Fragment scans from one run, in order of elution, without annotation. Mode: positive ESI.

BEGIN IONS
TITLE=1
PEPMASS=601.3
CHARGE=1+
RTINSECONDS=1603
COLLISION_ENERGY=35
453.4 100
454.4 28
455.4 8
350.3 4
368.3 4
END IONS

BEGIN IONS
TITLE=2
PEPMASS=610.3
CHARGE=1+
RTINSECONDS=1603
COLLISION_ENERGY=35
397.2 100
448.3 84
398.3 26
577.4 25
449.4 23
195.2 16
368.3 14
436.2 13
365.2 11
578.5 9
236.1 8
396.3 7
592.4 4
366.3 4
349.3 4
450.3 4
593.5 4
591.3 3
END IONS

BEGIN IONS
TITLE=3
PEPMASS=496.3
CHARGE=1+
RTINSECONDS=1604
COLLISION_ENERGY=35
478.4 100
184.1 39
479.4 20
END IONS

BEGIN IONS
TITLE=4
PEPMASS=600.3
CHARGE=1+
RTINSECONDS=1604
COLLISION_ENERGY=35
453.3 100
454.4 23
350.3 4
368.3 3
END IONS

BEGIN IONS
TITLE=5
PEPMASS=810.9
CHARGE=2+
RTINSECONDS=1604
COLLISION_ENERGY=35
736.6 100
680.2 65
737.6 23
666.1 22
1164.5 22
788.2 17
1165.6 14
681.0 12
723.1 11
722.4 10
1221.6 10
793.6 10
1065.6 9
792.7 8
1222.6 6
727.6 5
1066.5 5
1166.6 4
667.0 4
789.0 4
308.3 3
END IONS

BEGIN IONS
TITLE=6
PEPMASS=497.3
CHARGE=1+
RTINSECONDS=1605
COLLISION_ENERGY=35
478.4 100
184.1 41
479.4 27
480.4 4
END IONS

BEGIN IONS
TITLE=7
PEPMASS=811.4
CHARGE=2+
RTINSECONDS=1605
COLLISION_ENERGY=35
736.7 100
680.1 46
737.5 20
722.6 19
1164.6 16
788.2 15
666.2 13
1165.6 12
1221.7 10
793.6 9
1065.5 8
680.9 8
792.8 7
1222.6 5
1166.7 5
1066.6 5
727.9 4
456.2 4
723.7 4
794.4 4
681.6 3
789.3 3
994.6 3
END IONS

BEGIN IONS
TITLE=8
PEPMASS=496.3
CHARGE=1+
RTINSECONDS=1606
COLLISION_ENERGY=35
478.4 100
184.1 38
479.4 22
END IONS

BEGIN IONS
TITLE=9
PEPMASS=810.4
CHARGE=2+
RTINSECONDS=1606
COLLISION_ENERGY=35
736.7 100
680.1 55
666.2 21
1164.6 17
737.7 16
722.6 15
681.1 13
1165.6 11
787.9 10
1065.6 10
1221.6 8
788.7 7
727.7 7
792.7 6
793.6 6
1222.7 6
1066.6 5
994.5 4
723.5 4
308.3 4
1166.7 3
667.1 3
995.6 3
END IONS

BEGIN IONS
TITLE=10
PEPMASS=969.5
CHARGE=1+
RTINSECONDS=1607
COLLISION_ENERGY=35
429.3 100
411.3 67
591.3 45
805.3 40
951.3 38
823.1 30
573.3 27
393.6 17
737.1 15
657.9 12
865.5 12
394.9 11
625.6 10
708.9 10
794.0 10
903.7 9
721.5 8
661.1 7
834.3 6
430.1 6
812.8 6
489.9 5
505.4 5
787.1 5
933.4 5
794.7 4
343.2 4
293.0 4
END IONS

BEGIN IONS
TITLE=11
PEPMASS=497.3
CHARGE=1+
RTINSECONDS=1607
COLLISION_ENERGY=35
478.4 100
184.2 39
479.4 26
480.4 3
END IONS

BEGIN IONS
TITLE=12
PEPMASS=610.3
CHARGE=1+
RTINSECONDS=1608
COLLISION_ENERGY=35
448.3 100
397.3 97
449.4 28
398.4 28
577.3 23
195.1 15
436.2 13
365.3 11
368.3 10
578.5 9
236.1 8
396.3 7
366.3 5
395.4 4
593.4 4
592.4 4
591.6 4
399.4 4
437.3 4
450.4 3
END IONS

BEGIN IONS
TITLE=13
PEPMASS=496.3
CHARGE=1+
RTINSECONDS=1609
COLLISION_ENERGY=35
478.4 100
184.2 47
479.5 25
END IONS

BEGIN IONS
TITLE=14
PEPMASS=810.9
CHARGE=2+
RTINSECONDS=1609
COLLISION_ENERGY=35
736.7 100
680.6 40
679.9 39
737.5 25
1164.5 22
666.1 22
722.6 16
788.2 15
1165.5 14
793.6 10
1065.5 9
792.7 9
1221.6 9
727.8 8
1222.7 7
789.1 5
1066.6 5
681.6 4
994.5 4
308.3 4
723.7 4
1166.7 3
END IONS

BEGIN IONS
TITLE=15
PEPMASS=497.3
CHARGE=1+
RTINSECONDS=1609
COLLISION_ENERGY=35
478.4 100
184.1 39
479.4 23
480.4 4
185.2 3
END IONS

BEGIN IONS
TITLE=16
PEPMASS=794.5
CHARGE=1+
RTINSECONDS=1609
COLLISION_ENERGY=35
472.3 100
471.3 57
762.5 51
473.3 20
777.5 19
763.5 19
776.5 16
455.4 14
454.4 12
744.4 10
470.4 10
778.6 7
745.5 7
503.3 5
764.6 3
705.6 3
734.5 3
383.3 3
766.6 3
END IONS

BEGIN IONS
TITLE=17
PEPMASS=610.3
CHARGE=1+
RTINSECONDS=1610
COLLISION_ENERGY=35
397.3 100
448.3 79
449.3 24
398.3 22
577.3 21
365.3 15
436.2 14
195.1 13
368.3 11
578.4 7
236.2 7
366.3 5
450.2 5
593.3 4
592.3 4
174.1 3
END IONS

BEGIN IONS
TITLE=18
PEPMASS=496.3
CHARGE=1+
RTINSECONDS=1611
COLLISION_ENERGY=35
478.4 100
184.1 40
479.5 21
END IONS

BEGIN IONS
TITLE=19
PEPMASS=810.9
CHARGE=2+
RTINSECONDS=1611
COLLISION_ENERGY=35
736.6 100
680.1 60
1164.6 20
737.6 19
788.2 17
681.1 12
1165.6 11
665.8 10
1221.7 10
666.5 9
722.4 9
723.1 8
1065.5 8
793.6 8
1222.6 6
792.6 5
994.4 5
728.4 4
727.6 4
667.3 4
1066.5 4
1166.6 4
789.2 4
END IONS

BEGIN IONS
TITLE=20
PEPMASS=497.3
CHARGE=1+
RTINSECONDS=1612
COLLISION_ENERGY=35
478.4 100
184.1 41
479.4 26
END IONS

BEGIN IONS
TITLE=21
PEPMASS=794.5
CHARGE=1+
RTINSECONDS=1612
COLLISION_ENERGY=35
472.3 100
471.3 59
762.5 41
455.4 19
763.6 19
473.4 18
776.5 15
777.5 14
470.3 11
454.5 11
778.5 10
744.6 9
779.7 7
745.6 4
456.4 4
443.5 4
END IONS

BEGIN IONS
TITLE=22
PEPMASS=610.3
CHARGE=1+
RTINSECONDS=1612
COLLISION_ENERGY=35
448.3 100
397.2 98
398.4 25
577.3 24
449.4 21
195.2 15
365.3 13
436.3 10
368.2 10
236.1 8
578.4 7
366.2 5
592.3 4
434.3 4
593.5 4
369.3 4
399.4 4
224.2 3
174.2 3
END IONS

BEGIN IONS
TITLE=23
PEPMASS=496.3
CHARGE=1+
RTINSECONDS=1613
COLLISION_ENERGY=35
478.4 100
184.1 38
479.5 21
END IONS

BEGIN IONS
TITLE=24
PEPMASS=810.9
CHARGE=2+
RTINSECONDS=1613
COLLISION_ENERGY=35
737.1 100
736.4 94
680.5 65
679.8 52
1164.6 34
722.6 29
788.2 28
666.1 27
1165.6 18
1221.6 15
792.7 13
1065.5 11
727.8 11
789.0 10
1222.6 9
794.3 8
681.4 8
793.4 7
1166.7 7
723.6 7
1066.5 7
738.1 7
994.5 6
667.2 6
308.3 5
995.5 4
1223.6 4
538.3 3
END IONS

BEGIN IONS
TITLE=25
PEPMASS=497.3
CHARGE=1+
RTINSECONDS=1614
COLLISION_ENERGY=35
478.4 100
184.2 37
479.4 28
480.6 5
END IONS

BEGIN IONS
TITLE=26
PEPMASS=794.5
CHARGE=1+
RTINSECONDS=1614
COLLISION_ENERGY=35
472.3 100
762.5 35
471.3 35
473.4 20
763.6 15
455.3 14
778.6 12
776.5 11
777.5 11
454.4 7
470.3 7
779.5 6
745.5 5
744.5 5
383.4 4
768.6 3
END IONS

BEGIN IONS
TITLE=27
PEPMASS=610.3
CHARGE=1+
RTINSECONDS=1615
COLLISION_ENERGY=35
397.3 100
448.3 87
398.3 29
577.3 25
449.2 20
195.1 15
436.2 15
365.4 11
368.2 10
236.2 9
578.3 8
366.3 6
592.3 4
450.2 4
174.2 4
437.3 3
END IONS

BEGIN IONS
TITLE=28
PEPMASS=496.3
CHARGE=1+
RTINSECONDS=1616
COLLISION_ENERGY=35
478.4 100
184.0 43
479.4 24
END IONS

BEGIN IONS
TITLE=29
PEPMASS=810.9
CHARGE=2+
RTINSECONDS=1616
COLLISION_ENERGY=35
736.6 100
680.1 58
1164.6 17
666.1 16
788.2 15
722.6 11
1165.6 11
737.5 10
681.1 9
1221.6 8
793.6 8
727.9 7
1065.5 7
738.1 6
792.7 5
1066.6 5
789.1 5
667.0 4
994.5 4
723.6 4
1166.7 3
439.3 3
END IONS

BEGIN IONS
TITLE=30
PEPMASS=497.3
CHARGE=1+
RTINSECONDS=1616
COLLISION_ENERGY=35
478.4 100
184.1 37
479.5 24
480.5 4
END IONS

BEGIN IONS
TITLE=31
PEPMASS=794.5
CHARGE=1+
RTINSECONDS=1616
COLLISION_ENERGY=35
472.3 100
471.4 46
762.6 31
473.3 23
455.4 19
777.4 12
470.3 11
763.6 11
776.4 9
454.4 9
778.6 8
744.6 6
745.5 6
456.5 5
443.4 4
503.4 4
383.3 3
END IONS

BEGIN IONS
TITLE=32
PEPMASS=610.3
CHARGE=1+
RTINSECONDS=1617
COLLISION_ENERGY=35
448.2 100
397.2 97
577.3 27
398.3 26
449.3 23
195.2 17
365.3 15
236.2 13
436.2 11
368.2 11
396.6 11
578.3 9
450.4 5
592.3 5
437.3 3
399.4 3
395.2 3
END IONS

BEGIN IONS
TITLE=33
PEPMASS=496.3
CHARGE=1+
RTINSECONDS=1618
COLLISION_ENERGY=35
478.4 100
184.1 44
479.4 23
END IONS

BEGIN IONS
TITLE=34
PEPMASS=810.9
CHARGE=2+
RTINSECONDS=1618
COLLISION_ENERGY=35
736.7 100
679.9 36
680.5 27
788.1 21
737.6 21
1164.6 19
722.4 12
666.6 10
723.3 10
1165.7 10
1221.6 9
727.8 8
1065.5 7
793.7 7
665.9 7
994.4 6
1066.5 5
1222.6 5
793.0 5
1166.6 5
789.1 4
671.4 3
780.6 3
END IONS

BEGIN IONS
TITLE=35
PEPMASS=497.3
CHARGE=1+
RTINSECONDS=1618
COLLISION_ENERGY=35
478.4 100
184.1 43
479.4 26
480.4 4
END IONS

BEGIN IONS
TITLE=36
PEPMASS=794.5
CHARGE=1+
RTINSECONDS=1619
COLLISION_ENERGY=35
472.3 100
471.3 37
762.5 27
473.3 19
455.3 15
763.5 10
777.6 8
454.3 7
470.3 6
776.5 5
778.5 4
744.4 4
383.3 4
745.5 4
END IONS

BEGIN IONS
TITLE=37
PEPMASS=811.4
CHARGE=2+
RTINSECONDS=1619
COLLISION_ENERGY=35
736.7 100
680.1 56
1164.6 18
666.1 15
737.6 14
788.2 14
722.7 14
681.0 12
1165.6 9
1065.5 8
789.1 7
793.3 7
1222.6 6
1221.6 6
667.0 6
794.3 5
728.3 4
1166.5 4
723.7 4
994.6 4
308.2 3
END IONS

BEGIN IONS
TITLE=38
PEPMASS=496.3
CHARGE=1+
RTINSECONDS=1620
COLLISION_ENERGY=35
478.4 100
184.1 42
479.4 25
END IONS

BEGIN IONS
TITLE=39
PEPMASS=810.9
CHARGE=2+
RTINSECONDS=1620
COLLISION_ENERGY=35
680.0 100
737.1 93
736.4 85
1164.5 31
788.2 26
1165.6 25
681.0 23
722.7 23
666.2 22
1221.6 14
1065.5 13
738.1 12
793.5 12
1222.7 11
1066.6 11
727.8 11
789.2 9
1166.7 7
994.4 7
308.3 6
723.6 6
667.1 5
995.5 5
538.4 5
735.7 5
728.5 4
792.9 4
456.3 3
END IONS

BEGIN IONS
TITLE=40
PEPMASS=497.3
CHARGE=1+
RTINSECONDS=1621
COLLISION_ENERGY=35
478.4 100
184.1 38
479.4 24
480.5 4
185.1 3
END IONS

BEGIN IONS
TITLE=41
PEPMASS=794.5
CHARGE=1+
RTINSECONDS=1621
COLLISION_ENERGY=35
472.3 100
471.3 36
762.5 28
473.4 25
455.3 17
763.5 12
454.4 10
470.3 8
777.6 7
744.5 7
776.5 6
778.7 4
383.2 4
745.6 3
END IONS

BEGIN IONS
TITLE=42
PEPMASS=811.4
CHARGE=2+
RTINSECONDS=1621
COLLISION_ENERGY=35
736.6 100
679.9 44
680.6 40
737.6 26
1164.6 20
1165.6 14
666.0 12
722.6 12
793.7 9
1065.5 9
727.9 9
788.4 9
787.8 8
994.4 8
666.9 6
1221.7 6
1066.5 5
555.3 4
1166.8 4
1222.6 4
789.1 4
723.5 3
995.4 3
439.3 3
END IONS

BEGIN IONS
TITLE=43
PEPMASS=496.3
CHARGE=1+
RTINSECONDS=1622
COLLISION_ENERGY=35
478.4 100
184.1 43
479.5 26
END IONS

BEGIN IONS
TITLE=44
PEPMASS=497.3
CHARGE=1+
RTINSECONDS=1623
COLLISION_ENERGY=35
478.4 100
184.1 39
479.4 25
END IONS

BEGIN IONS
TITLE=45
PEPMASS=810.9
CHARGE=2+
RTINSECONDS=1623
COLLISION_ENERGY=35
737.1 100
736.4 96
680.0 94
1164.5 31
666.2 30
788.1 23
722.6 21
681.0 18
1165.6 18
1065.5 16
793.1 15
1221.7 12
727.7 10
1222.7 9
994.5 9
738.3 8
794.1 7
1066.7 7
995.5 6
1166.6 6
308.3 6
667.2 6
682.0 5
723.5 5
1067.5 4
789.2 4
1223.6 4
671.5 3
END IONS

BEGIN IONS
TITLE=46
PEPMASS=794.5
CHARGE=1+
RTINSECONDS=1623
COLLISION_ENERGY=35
472.3 100
471.4 35
762.6 28
473.3 19
455.3 14
776.6 12
763.5 12
777.5 11
470.3 7
454.4 7
453.3 5
744.3 5
383.5 5
778.5 5
503.4 4
745.4 4
761.6 4
382.5 3
END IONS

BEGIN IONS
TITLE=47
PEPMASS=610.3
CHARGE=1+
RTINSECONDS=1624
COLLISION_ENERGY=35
397.2 100
448.3 93
449.3 23
398.3 22
577.3 20
195.1 16
436.2 13
365.3 12
368.2 10
578.4 9
236.2 8
450.3 5
366.3 4
437.3 3
END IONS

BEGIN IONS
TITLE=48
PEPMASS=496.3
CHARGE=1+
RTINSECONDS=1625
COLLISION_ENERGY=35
478.4 100
184.2 39
479.4 25
END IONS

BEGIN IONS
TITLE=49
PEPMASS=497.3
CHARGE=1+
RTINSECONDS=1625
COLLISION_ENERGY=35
478.4 100
184.1 36
479.4 25
480.5 4
END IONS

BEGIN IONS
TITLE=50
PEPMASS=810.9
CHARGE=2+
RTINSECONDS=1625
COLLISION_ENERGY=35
680.0 100
736.4 87
737.0 73
1164.6 41
737.8 33
788.6 22
787.9 21
723.2 20
666.7 20
681.1 19
665.8 19
1165.5 18
1221.6 18
722.4 16
793.6 16
1065.6 14
994.5 11
727.6 10
1222.7 8
1166.6 7
1066.6 6
792.8 6
682.2 6
538.5 5
308.3 5
1223.6 5
995.5 5
421.4 4
END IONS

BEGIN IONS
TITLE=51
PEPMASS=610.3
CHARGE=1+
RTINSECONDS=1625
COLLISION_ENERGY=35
448.3 100
397.3 97
449.3 32
398.4 25
577.4 20
365.3 18
195.1 16
436.3 14
368.3 11
236.2 9
578.5 8
396.6 8
366.3 6
395.4 4
592.4 3
434.2 3
593.3 3
591.4 3
END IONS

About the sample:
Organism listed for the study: Solanum melongena
Instrument: LTQ-FT (Thermo Fisher Scientific)
Sample: tissue: peel of fruit; cultivar: Senryounigou; organism: Solanum melongena
Dataset: Comparison of metabolites among eggplant fruit tissues
Accession: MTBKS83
